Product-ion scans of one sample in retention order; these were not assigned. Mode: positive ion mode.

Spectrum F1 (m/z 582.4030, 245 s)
mz,intensity
119.048,35
121.063,35
133.066,28
143.051,23
145.068,35
151.043,37
157.070,54
159.085,26
165.060,71
169.071,29
171.087,41
173.103,36
183.088,42
195.089,28
197.106,34
199.122,23
203.118,27
207.092,29
207.112,31
209.107,46
221.130,59
223.125,23
235.126,27
249.142,23
263.160,27
489.332,100
490.335,36
582.402,40

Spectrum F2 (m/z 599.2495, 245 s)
mz,intensity
109.061,33
115.048,32
121.063,26
133.063,29
137.062,28
145.067,35
147.048,25
151.042,65
157.070,34
163.081,32
165.061,83
171.087,24
181.094,43
183.088,32
189.101,25
203.117,28
207.111,33
209.108,26
211.124,26
221.130,100
285.167,26
337.273,24
505.329,62
512.239,37
539.226,29
596.285,97
597.286,30
597.394,70

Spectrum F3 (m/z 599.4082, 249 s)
mz,intensity
105.029,6
109.061,7
115.048,10
119.047,6
121.062,6
125.024,5
137.061,6
143.052,5
145.068,7
151.042,7
157.069,13
163.081,7
165.059,10
171.089,7
173.103,5
181.094,7
203.116,5
207.112,5
209.109,5
221.129,14
287.182,5
497.192,6
505.324,7
542.191,100
543.196,30
596.285,14
597.395,7
599.411,9

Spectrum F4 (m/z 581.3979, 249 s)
mz,intensity
107.045,42
119.047,62
121.063,59
133.065,49
143.051,44
145.068,74
157.070,97
159.085,42
165.060,88
169.071,51
171.087,77
173.103,66
183.089,76
195.090,47
197.105,62
199.122,45
207.093,43
209.108,85
221.110,63
221.129,76
223.126,49
235.126,57
247.128,43
261.143,43
263.160,46
487.316,40
489.330,100
581.397,88

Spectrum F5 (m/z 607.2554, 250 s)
mz,intensity
115.048,3
420.223,4
475.204,4
476.211,3
476.246,4
491.200,5
492.211,14
493.214,4
503.239,9
504.242,7
505.221,4
519.237,3
520.239,3
531.239,8
534.221,7
535.231,5
547.235,25
548.238,11
549.246,5
550.255,5
559.230,4
563.266,4
579.261,15
580.262,6
581.272,6
591.259,6
605.277,3
607.259,100

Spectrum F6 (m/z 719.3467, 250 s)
mz,intensity
93.027,4
95.043,7
109.025,4
121.064,5
124.964,8
133.065,4
135.080,5
184.045,100
194.977,11
235.110,5
473.225,8
495.266,9
515.243,16
520.234,4
537.387,6
547.268,7
547.474,21
549.483,9
551.328,13
575.262,35
575.506,6
576.276,6
576.507,6
607.390,5
663.457,6
717.343,4
717.460,5
719.346,10

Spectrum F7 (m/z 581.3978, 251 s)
mz,intensity
119.048,30
121.063,40
133.065,33
145.068,32
151.042,46
157.069,79
159.085,35
163.081,29
165.061,77
169.071,37
171.087,50
173.103,45
183.088,39
195.090,37
197.106,45
199.121,36
203.118,33
207.092,38
209.109,67
221.129,67
223.125,34
235.126,42
263.160,31
273.143,31
275.160,30
489.332,95
490.335,39
581.397,100

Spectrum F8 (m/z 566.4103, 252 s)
mz,intensity
109.061,6
119.047,11
133.065,12
145.066,10
157.067,8
171.086,9
173.107,5
184.045,6
211.121,5
240.249,5
252.248,9
254.268,6
282.262,11
310.296,13
326.292,86
327.294,22
475.210,14
476.209,6
487.243,7
489.224,9
503.237,19
504.245,30
505.246,9
531.237,8
532.245,7
563.265,100
564.266,75
564.614,6

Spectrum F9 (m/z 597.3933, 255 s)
mz,intensity
107.046,6
109.061,6
119.046,8
123.043,7
133.065,8
145.069,8
147.045,6
151.042,13
165.061,16
183.090,7
185.104,7
189.099,7
195.091,7
203.118,8
207.112,6
209.107,7
221.129,18
222.127,6
235.127,8
286.176,7
287.183,8
312.190,11
505.321,12
534.256,25
535.250,6
594.278,100
595.280,28
597.390,29

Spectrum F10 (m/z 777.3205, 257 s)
mz,intensity
86.053,4
146.949,26
184.046,100
185.049,6
186.053,3
223.040,4
299.047,3
355.055,7
573.486,9
574.493,3
595.466,20
596.466,6
643.262,8
644.269,6
658.288,4
659.290,9
660.290,4
671.251,4
702.277,4
703.281,6
713.269,4
717.265,4
719.468,12
720.466,4
745.294,25
746.298,8
747.311,4
777.324,46

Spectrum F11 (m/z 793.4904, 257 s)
mz,intensity
86.051,1
132.104,1
143.053,1
146.947,2
151.117,1
184.044,7
194.976,4
311.243,1
606.284,1
607.288,2
608.292,1
613.428,2
619.475,1
737.424,1
791.489,1
791.555,1
793.492,100

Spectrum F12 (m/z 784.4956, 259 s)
mz,intensity
95.044,4
105.030,2
117.033,3
119.046,3
121.063,4
122.059,2
124.963,2
131.050,4
133.064,4
135.081,3
145.067,3
147.085,2
173.103,2
183.089,2
184.046,100
185.048,10
186.050,3
197.106,2
201.138,4
211.124,2
267.191,2
359.248,14
360.248,4
597.482,2
643.474,27
644.476,14
645.480,3
782.575,4

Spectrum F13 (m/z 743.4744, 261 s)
mz,intensity
83.014,6
86.053,7
133.050,6
135.083,6
137.020,6
146.948,24
157.012,6
184.045,100
194.977,23
299.049,7
307.210,11
336.316,9
371.095,7
439.262,7
440.274,6
491.260,15
493.267,9
494.282,6
551.327,10
563.404,15
592.278,7
593.275,15
607.255,6
687.389,6
688.403,10
728.573,7
741.531,6
743.471,86

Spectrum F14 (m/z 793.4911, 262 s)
mz,intensity
127.002,1
135.082,1
147.085,1
184.044,4
185.045,1
194.976,1
215.155,1
307.211,2
308.213,1
359.247,1
469.274,1
491.258,20
492.261,7
493.260,1
543.287,10
544.295,2
790.443,1
793.491,100

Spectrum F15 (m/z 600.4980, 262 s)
mz,intensity
94.022,16
95.006,18
109.061,58
110.065,5
122.059,39
133.066,7
135.082,7
137.061,10
150.058,15
155.073,10
161.066,5
189.101,5
247.149,13
265.161,9
336.313,85
337.315,15
374.332,6
402.364,27
403.368,11
430.359,23
431.363,10
446.394,21
448.372,6
542.453,6
567.257,5
582.487,13
583.489,5
600.498,100

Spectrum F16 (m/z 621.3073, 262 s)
mz,intensity
289.929,7
291.920,6
309.933,6
319.212,5
321.227,13
331.938,9
351.948,9
353.949,8
393.962,24
395.959,5
413.969,9
415.966,11
455.981,19
475.987,30
477.983,47
478.986,5
540.005,100
541.011,9
545.252,8
546.251,5
551.258,7
558.014,38
559.020,7
561.282,22
562.287,7
563.263,5
593.277,8
621.308,67

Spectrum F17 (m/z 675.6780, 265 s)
mz,intensity
95.042,4
97.059,6
100.033,3
109.062,3
111.077,5
114.053,4
121.063,4
128.071,3
135.082,6
139.077,3
142.088,3
149.099,6
156.107,4
163.117,4
170.124,3
184.142,3
198.159,4
212.176,3
226.193,3
254.228,3
268.246,3
303.289,15
304.292,4
321.301,28
322.304,6
338.328,100
339.332,25
340.335,3

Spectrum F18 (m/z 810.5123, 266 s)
mz,intensity
91.010,7
93.027,4
95.043,3
105.029,4
107.046,3
117.031,9
119.048,8
121.062,6
129.033,4
131.050,6
133.067,7
143.052,4
145.070,5
147.082,5
157.073,4
159.083,6
161.103,5
184.046,45
185.049,5
201.138,8
354.267,6
354.324,5
359.246,11
385.262,33
386.269,6
669.489,100
670.493,47
671.500,8

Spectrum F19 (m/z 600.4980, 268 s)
mz,intensity
94.023,30
95.005,35
107.044,31
109.062,100
115.049,22
124.049,53
125.059,21
133.065,21
137.061,22
150.056,23
151.044,25
165.100,44
181.058,30
189.100,28
221.099,23
247.146,20
265.154,20
270.968,24
311.134,20
336.315,70
345.002,23
402.366,25
430.356,27
446.392,23
542.192,24
579.918,22
583.488,32
600.504,93

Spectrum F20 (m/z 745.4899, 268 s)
mz,intensity
109.060,1
124.962,1
137.020,1
146.947,1
151.119,1
178.062,1
181.055,1
184.045,29
185.052,1
194.975,6
195.979,1
197.055,1
223.069,1
267.101,1
309.230,1
311.240,1
439.212,1
439.258,1
440.260,1
549.482,1
550.481,1
550.511,1
563.408,1
587.229,1
593.264,1
743.403,1
743.476,3
745.489,100

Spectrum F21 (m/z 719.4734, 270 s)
mz,intensity
109.060,6
121.063,6
135.081,8
147.083,7
149.097,8
184.046,100
194.978,6
215.153,12
219.188,7
233.169,9
237.201,14
267.251,7
311.242,9
439.192,7
495.263,57
496.259,8
539.404,8
547.468,14
548.466,10
549.477,13
551.324,62
552.328,20
607.390,56
608.395,13
663.457,32
664.455,7
705.494,6
719.471,43

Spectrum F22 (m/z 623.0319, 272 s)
mz,intensity
274.911,4
287.931,4
329.941,4
331.939,13
333.936,4
351.946,6
353.946,6
373.228,6
391.966,5
393.959,23
413.965,14
415.967,14
416.957,4
455.978,19
457.975,6
475.988,19
477.984,38
478.984,5
493.996,4
540.004,100
541.006,15
542.006,5
545.250,6
558.015,29
605.270,4
621.319,4
621.423,4
623.032,100

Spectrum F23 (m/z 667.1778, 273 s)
mz,intensity
72.999,10
91.013,8
149.012,10
167.025,29
168.026,4
221.061,4
223.039,4
225.020,28
226.019,5
239.073,30
240.075,8
284.992,20
285.993,5
299.045,20
300.046,5
303.003,4
341.005,13
342.986,7
355.057,20
356.060,8
357.055,4
359.017,100
360.018,35
361.015,21
418.988,8
429.080,15
430.082,7
431.080,5

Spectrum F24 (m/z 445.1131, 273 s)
mz,intensity
72.998,20
91.013,35
95.043,7
123.044,7
147.033,11
149.011,33
150.013,10
165.044,8
167.026,91
168.024,14
169.023,8
179.040,6
207.007,6
225.021,82
226.022,13
227.011,11
284.992,10
299.049,11
324.968,8
341.002,10
342.982,46
343.985,20
344.982,11
359.018,100
360.018,36
361.016,10
426.311,6
443.329,22

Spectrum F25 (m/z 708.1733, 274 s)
mz,intensity
95.043,12
167.025,17
184.046,57
223.038,12
224.043,11
225.017,15
284.994,17
285.226,42
299.048,13
300.045,14
301.043,18
355.059,27
356.057,18
357.056,38
358.057,26
359.018,16
359.054,17
360.016,20
361.016,19
362.015,14
431.080,18
432.078,18
569.455,100
570.464,22
705.389,18
705.495,26
706.494,16
708.172,97

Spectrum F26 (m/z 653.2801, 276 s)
mz,intensity
459.212,2
460.213,1
492.186,1
493.197,1
505.197,1
507.216,1
519.230,2
546.257,1
547.270,3
548.272,1
551.209,10
552.211,4
553.209,1
578.238,1
579.243,1
593.258,23
594.260,8
595.262,2
605.271,1
606.283,15
607.286,5
608.289,1
621.255,1
623.227,1
624.232,1
625.284,1
638.255,1
653.281,100

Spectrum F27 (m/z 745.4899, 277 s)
mz,intensity
81.025,4
95.044,3
107.045,3
109.062,3
146.948,16
166.064,4
184.045,100
185.047,5
194.976,38
299.050,3
311.248,5
329.145,3
357.054,3
491.260,27
492.263,3
495.289,8
496.291,3
543.434,6
549.492,5
550.490,4
565.423,14
566.419,5
572.463,3
689.428,11
743.383,3
743.473,4
743.574,4
745.490,92

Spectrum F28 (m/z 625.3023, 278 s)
mz,intensity
393.960,4
455.982,2
463.206,9
464.210,3
475.205,5
475.989,3
477.983,6
490.230,5
491.204,13
492.207,6
518.225,3
519.230,2
522.259,5
523.263,2
540.002,12
541.007,3
550.254,4
551.263,51
552.266,17
553.268,4
558.013,4
578.252,26
579.254,11
593.275,10
594.279,3
622.029,100
623.032,28
625.302,80

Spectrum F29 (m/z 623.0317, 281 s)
mz,intensity
125.954,4
269.917,4
289.927,4
290.910,4
331.940,8
333.938,4
336.313,26
351.946,8
393.960,15
413.968,13
415.964,12
455.980,15
457.978,4
475.987,18
477.984,35
478.982,4
540.003,93
541.005,9
548.480,6
558.015,26
559.017,4
566.492,12
623.033,100

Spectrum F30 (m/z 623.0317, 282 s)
mz,intensity
289.927,6
290.912,4
329.943,4
331.940,11
333.936,4
336.312,17
351.948,7
353.943,5
393.961,23
413.969,16
415.962,14
455.980,20
457.977,5
475.989,24
477.983,38
540.003,97
541.005,13
558.014,33
559.017,5
566.492,6
623.032,100

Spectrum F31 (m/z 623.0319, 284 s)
mz,intensity
289.927,5
291.922,4
329.942,4
331.941,9
336.313,15
351.948,7
353.944,4
373.955,4
393.961,17
395.957,4
413.968,12
415.962,13
455.981,18
457.974,5
475.986,18
477.983,31
478.980,5
540.003,87
541.005,12
558.014,31
566.492,6
623.031,100

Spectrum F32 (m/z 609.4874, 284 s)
mz,intensity
83.040,3
93.027,2
107.045,4
109.025,7
109.061,25
110.064,3
119.046,3
123.079,3
133.066,5
137.061,8
151.080,3
163.079,3
179.079,3
305.268,47
306.270,11
383.320,2
411.355,4
457.397,4
458.412,3
460.218,3
461.227,5
475.409,40
476.413,14
547.269,33
548.268,9
549.281,3
591.474,4
607.291,100

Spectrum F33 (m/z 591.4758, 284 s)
mz,intensity
119.047,3
123.044,4
133.067,4
145.067,4
151.044,4
159.085,5
171.087,3
173.103,5
309.312,9
310.294,49
311.299,9
327.323,13
383.322,3
397.372,9
398.376,3
401.330,11
402.332,4
439.389,8
457.398,100
458.400,32
459.408,5
460.218,3
505.211,3
533.248,18
534.254,7
588.235,5
589.239,3
591.474,4

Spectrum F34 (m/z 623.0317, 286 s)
mz,intensity
289.927,5
331.940,9
336.312,9
351.946,5
393.960,15
413.968,11
415.964,11
455.982,13
457.975,5
475.988,16
477.984,28
540.003,81
541.006,9
558.015,28
566.491,4
623.032,100

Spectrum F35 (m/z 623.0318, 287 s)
mz,intensity
125.955,4
289.926,5
291.921,4
331.939,10
333.935,4
336.313,18
351.945,7
353.943,5
373.952,4
393.960,17
395.957,4
413.967,11
415.964,12
455.981,17
457.976,5
475.987,21
477.984,32
478.981,4
540.003,86
541.004,10
558.013,28
566.490,9
623.031,100

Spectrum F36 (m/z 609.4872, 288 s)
mz,intensity
109.061,9
119.048,3
124.050,3
137.060,3
145.067,4
159.085,2
161.062,3
163.081,12
171.088,3
173.066,3
187.084,3
223.108,4
305.271,2
311.242,5
357.304,2
383.322,4
395.356,3
411.355,5
439.347,4
460.221,5
461.224,3
547.268,35
548.270,14
578.252,3
591.477,6
592.480,4
607.290,100
609.494,3

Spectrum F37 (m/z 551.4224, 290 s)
mz,intensity
95.042,55
105.028,46
107.045,53
119.047,64
121.063,100
123.079,86
131.049,56
133.066,76
135.082,35
143.050,34
145.066,56
147.082,50
157.069,80
159.084,81
161.100,72
163.115,43
169.070,52
171.086,52
173.102,49
183.087,44
187.121,44
195.089,40
197.105,56
209.105,47
211.124,57
223.127,32
225.138,33
299.242,31

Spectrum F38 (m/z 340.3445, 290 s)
mz,intensity
93.024,4
95.041,5
102.050,8
107.047,7
109.025,10
109.061,7
111.039,5
115.037,9
121.064,5
123.080,10
128.068,4
135.081,5
137.064,11
142.086,4
159.051,4
159.087,5
163.079,4
165.131,4
256.248,4
338.265,6
338.328,5
340.345,100

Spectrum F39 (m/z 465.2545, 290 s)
mz,intensity
83.038,12
93.026,7
95.044,6
97.059,14
98.943,29
99.002,7
109.061,9
111.082,7
121.063,11
123.041,12
123.077,11
124.050,24
135.082,8
139.040,6
149.100,9
154.978,100
155.983,13
177.104,9
179.081,7
223.043,6
225.016,9
237.200,12
311.243,91
312.249,15
313.260,14
462.392,8
463.263,6
463.295,9

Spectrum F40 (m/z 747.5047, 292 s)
mz,intensity
86.050,1
88.067,2
95.046,1
104.064,1
124.963,4
127.001,1
184.046,100
194.975,4
235.183,1
237.087,1
237.197,1
297.223,2
311.238,4
471.291,1
493.272,9
494.272,4
495.291,6
496.290,2
547.478,2
549.490,2
550.499,1
565.421,2
573.488,1
744.477,1
745.385,1
745.422,1
745.488,1
747.506,72

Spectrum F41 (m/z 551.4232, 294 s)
mz,intensity
105.029,68
109.061,39
119.048,41
121.063,70
122.059,35
123.079,59
133.066,49
135.082,50
145.071,53
147.084,100
157.068,83
159.087,99
161.102,80
169.074,35
171.086,34
175.119,44
177.134,61
189.131,50
196.095,43
197.107,97
207.093,34
211.123,52
225.141,45
237.091,34
363.163,42
459.353,41
549.282,54
549.483,88

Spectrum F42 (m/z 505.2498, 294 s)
mz,intensity
71.038,3
83.040,2
95.042,3
97.060,3
109.061,2
111.043,3
120.929,3
121.064,2
137.101,2
151.077,2
176.964,23
192.962,3
194.976,100
195.977,3
257.225,3
269.020,7
277.121,2
311.242,32
312.245,6
313.261,35
314.266,5
351.234,2
413.199,7
431.207,3
502.417,2
503.315,3
503.354,2
505.248,25

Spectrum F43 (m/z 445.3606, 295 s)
mz,intensity
69.021,11
81.024,13
95.043,19
97.058,19
107.046,9
109.060,21
111.037,11
111.078,10
121.064,13
123.079,12
135.081,10
137.025,31
139.040,100
140.043,8
142.902,14
149.100,20
151.042,19
161.101,8
165.025,23
165.060,29
181.058,11
193.059,12
307.280,15
359.017,10
417.359,21
443.198,46
443.327,22
445.357,8

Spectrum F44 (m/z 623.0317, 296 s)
mz,intensity
274.911,3
289.924,7
291.923,4
329.947,4
331.939,11
351.947,8
373.955,5
393.962,19
413.969,11
415.964,13
455.980,22
457.974,5
475.986,15
477.984,36
540.004,85
541.003,11
558.016,27
559.017,4
623.032,100

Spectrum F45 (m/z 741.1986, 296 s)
mz,intensity
72.999,5
91.014,4
149.012,16
167.025,44
168.026,4
184.045,5
194.976,5
221.060,4
225.020,20
239.073,32
240.074,6
281.034,11
284.993,10
299.045,100
300.046,27
301.044,14
341.004,7
344.964,16
345.963,5
355.058,19
356.058,6
359.017,54
360.016,16
361.015,9
415.029,26
416.028,8
417.026,5
429.082,9

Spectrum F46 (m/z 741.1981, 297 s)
mz,intensity
72.999,7
91.013,5
149.012,19
167.025,46
184.045,12
194.976,14
221.062,5
225.019,23
226.021,5
239.073,33
240.074,7
281.033,9
284.992,11
299.045,100
300.046,26
301.043,15
341.004,6
344.963,13
355.059,16
356.057,6
359.016,54
360.018,19
361.013,9
415.027,22
416.027,9
417.027,6
429.082,6
503.105,6

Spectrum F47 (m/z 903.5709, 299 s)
mz,intensity
503.239,12
504.244,5
520.244,2
521.251,8
537.249,15
538.254,35
539.258,13
540.261,2
565.243,33
566.246,14
567.220,2
567.245,2
581.277,10
582.277,5
606.249,6
607.251,16
608.257,9
624.258,10
625.265,100
626.270,37
627.242,7
627.267,7
628.234,3
799.557,5
885.560,24
886.559,15
887.563,5
903.571,79

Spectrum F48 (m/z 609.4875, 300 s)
mz,intensity
109.060,2
115.048,2
121.064,2
123.005,3
123.043,2
137.024,2
145.068,2
147.049,2
151.044,2
179.077,2
189.099,3
193.054,2
207.113,4
237.091,2
299.185,3
411.350,2
427.352,2
460.214,3
461.227,5
547.268,24
548.270,14
549.269,3
589.466,2
591.479,3
607.292,100
607.416,3
607.472,28
609.483,3

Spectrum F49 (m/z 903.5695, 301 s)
mz,intensity
503.240,16
504.242,4
521.249,8
522.254,3
537.247,20
538.253,40
539.257,12
540.261,3
547.236,3
565.242,40
566.246,15
567.213,5
581.273,14
582.273,5
606.252,5
607.257,22
608.258,10
609.266,3
624.257,13
625.266,100
626.269,39
627.272,9
628.243,3
799.558,4
885.559,26
886.563,17
887.565,6
903.569,86

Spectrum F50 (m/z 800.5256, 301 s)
mz,intensity
86.051,8
123.006,2
138.055,3
146.948,74
164.961,8
184.046,78
185.046,6
195.074,2
239.075,2
309.150,2
311.244,7
329.145,3
439.219,6
443.192,2
474.166,3
495.289,2
498.292,2
524.200,3
595.470,21
596.473,9
617.456,100
618.458,38
619.459,9
741.451,44
742.452,25
743.465,4
744.463,3
800.525,55

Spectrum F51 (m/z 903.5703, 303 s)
mz,intensity
503.239,15
504.243,5
521.250,9
522.254,2
537.248,19
538.255,37
539.256,13
547.234,2
565.243,34
566.246,14
567.248,3
581.276,10
582.277,5
593.273,4
606.243,5
607.254,17
608.256,7
624.257,9
625.266,100
626.268,38
627.269,8
799.550,3
800.558,2
885.558,22
886.563,15
887.565,5
900.508,3
903.571,85

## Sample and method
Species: Pseudo-nitzschia multistriata
Acquired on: impact HD
Preparation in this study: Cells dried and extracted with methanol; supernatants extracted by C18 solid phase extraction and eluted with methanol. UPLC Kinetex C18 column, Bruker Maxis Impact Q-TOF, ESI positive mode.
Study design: and exo-metabolomes of different Pseudo-nitzschia multistriata diatom strains were profiled by LC-MS/MS. Cell pellets (endometabolome) and culture medium extracts (exometabolome) from many strains were analysed, together with medium blanks and QC runs.
Material: cells (endometabolome)
Dataset: Pseudo-nitzschia multistriata
Keywords: Pseudo-nitzschia, Natural Products, Endometabolome, Exometabolome
